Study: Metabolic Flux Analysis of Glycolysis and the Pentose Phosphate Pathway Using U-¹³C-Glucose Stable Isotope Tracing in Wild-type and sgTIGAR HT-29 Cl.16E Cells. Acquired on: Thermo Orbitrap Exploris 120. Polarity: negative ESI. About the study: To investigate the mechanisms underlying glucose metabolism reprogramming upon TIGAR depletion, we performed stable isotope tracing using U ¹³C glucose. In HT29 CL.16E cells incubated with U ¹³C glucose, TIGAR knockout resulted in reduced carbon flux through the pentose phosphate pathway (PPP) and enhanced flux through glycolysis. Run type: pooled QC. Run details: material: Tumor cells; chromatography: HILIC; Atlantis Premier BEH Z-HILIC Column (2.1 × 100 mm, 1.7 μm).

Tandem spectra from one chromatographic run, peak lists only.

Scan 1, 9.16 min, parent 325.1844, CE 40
61.9885 38
183.0126 196
201.0723 181
202.0788 999
202.1030 54
202.9778 38
203.0869 695
325.1845 506

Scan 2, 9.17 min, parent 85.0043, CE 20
52.6238 930
58.3471 999

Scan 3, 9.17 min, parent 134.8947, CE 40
66.0098 268
92.0254 24
93.0206 146
99.9258 41
108.0318 169
134.8947 999

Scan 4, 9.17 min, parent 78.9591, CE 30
50.3016 303
53.7169 329
58.6338 344
62.7793 350
66.6355 289
78.9593 999

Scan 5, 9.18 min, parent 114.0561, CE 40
60.8202 47
65.1359 45
68.3133 51
84.9304 50
114.0563 999

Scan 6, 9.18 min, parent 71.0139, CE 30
58.8104 227
71.0139 999

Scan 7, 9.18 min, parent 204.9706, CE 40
59.0139 649
61.9884 179
99.0065 57
119.9474 70
201.0715 242
202.0788 999
203.0871 775

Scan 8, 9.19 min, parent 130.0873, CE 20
61.9882 40
130.0874 999

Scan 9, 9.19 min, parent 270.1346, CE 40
185.8408 34
201.0718 231
202.0567 34
202.0788 999
203.0866 877
270.1352 114

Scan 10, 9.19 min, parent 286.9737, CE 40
56.9960 33
59.0140 277
61.9886 45
188.9404 41
201.0715 169
202.0788 999
203.0871 751
204.9719 155

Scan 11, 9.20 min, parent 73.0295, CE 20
55.9520 698
56.1316 999

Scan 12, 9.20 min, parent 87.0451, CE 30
68.2105 296
87.0453 999

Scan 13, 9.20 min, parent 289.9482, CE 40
61.9884 954
159.1143 51
201.0714 260
202.0788 999
203.0869 809
256.0846 50
265.0253 50
274.1598 54

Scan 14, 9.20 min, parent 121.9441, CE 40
54.9952 32
61.9884 999
67.0176 44
88.8842 32
90.0098 53
121.9444 65

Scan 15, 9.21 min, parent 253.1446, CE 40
61.9884 96
97.9727 46
201.0711 173
202.0788 999
203.0870 833
209.1546 386

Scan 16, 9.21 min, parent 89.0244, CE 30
75.7000 40
89.0244 999

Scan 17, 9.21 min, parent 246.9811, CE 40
59.0138 999
141.0169 373
188.9506 44
201.0716 230
202.0788 801
203.0874 606
224.7746 36

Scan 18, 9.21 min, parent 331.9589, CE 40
51.0277 35
61.9884 999
140.0261 37
143.9914 133
201.0711 133
202.0788 686
203.0871 575
249.9566 138

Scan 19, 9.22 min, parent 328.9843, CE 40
59.0139 442
141.0171 251
201.0718 237
202.0788 999
203.0871 611
246.8976 45
246.9829 180
313.9179 37

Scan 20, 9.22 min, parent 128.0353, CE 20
51.6765 33
57.3278 39
60.3862 36
69.5204 37
83.1731 38
97.6940 36
103.8465 32
128.0354 999

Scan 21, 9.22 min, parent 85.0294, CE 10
84.9907 999
85.0043 688
85.0296 166

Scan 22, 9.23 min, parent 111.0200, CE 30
68.0252 203
111.0203 999

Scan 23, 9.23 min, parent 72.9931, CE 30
72.9931 82
73.0294 999

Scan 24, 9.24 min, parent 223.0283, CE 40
61.9884 106
74.9908 169
75.9901 47
81.0014 40
118.8910 37
130.0010 40
140.9039 35
149.0095 84
150.0098 115
153.1919 45
168.1647 41
201.0718 193
202.0788 999
203.0864 711
207.9977 76

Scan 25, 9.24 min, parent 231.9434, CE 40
56.0486 39
58.9650 39
61.9884 586
63.9236 38
106.8745 44
146.9659 234
154.9449 41
201.0710 217
202.0788 999
203.0867 717

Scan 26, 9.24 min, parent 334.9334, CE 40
55.0721 39
61.9883 457
73.9362 39
146.9656 188
201.0710 204
202.0788 999
203.0868 738
209.1558 72
252.9314 36
300.1805 38
322.2232 37

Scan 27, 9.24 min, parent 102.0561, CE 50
52.3805 205
55.0467 191
58.1322 245
61.9884 999
91.5963 213

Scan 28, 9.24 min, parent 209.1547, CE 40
84.0178 42
113.1183 41
121.0300 100
201.0717 194
202.0788 999
203.0867 733
209.1547 541

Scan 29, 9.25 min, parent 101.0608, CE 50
59.0140 71
60.1386 40
95.4879 51
101.0608 999

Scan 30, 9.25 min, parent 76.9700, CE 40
67.2588 78
76.9700 999

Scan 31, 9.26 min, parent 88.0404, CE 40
56.9056 42
58.3973 44
72.0471 49
79.5032 49
88.0404 999

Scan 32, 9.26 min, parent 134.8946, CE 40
65.0143 17
66.0098 271
92.0258 27
93.0207 132
99.9259 23
108.0317 163
134.8948 999

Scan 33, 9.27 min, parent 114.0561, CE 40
54.3246 51
101.6100 57
107.5750 50
114.0560 999

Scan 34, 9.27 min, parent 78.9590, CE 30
61.5258 260
78.9592 999

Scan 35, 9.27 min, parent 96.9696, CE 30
78.9592 999
78.9663 583
96.9693 472

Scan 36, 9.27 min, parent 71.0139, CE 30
60.8735 265
71.0139 999

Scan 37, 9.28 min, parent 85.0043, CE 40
66.2134 999

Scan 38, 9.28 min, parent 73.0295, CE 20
57.9935 999
60.0741 876

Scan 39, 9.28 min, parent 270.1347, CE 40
101.0510 38
139.0760 48
201.0718 205
202.0788 999
203.0868 787
222.1277 54
270.1350 119

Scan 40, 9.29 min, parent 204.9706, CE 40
59.0139 730
61.9885 253
99.0065 52
119.9469 80
201.0726 213
202.0788 999
203.0874 694
204.9707 72
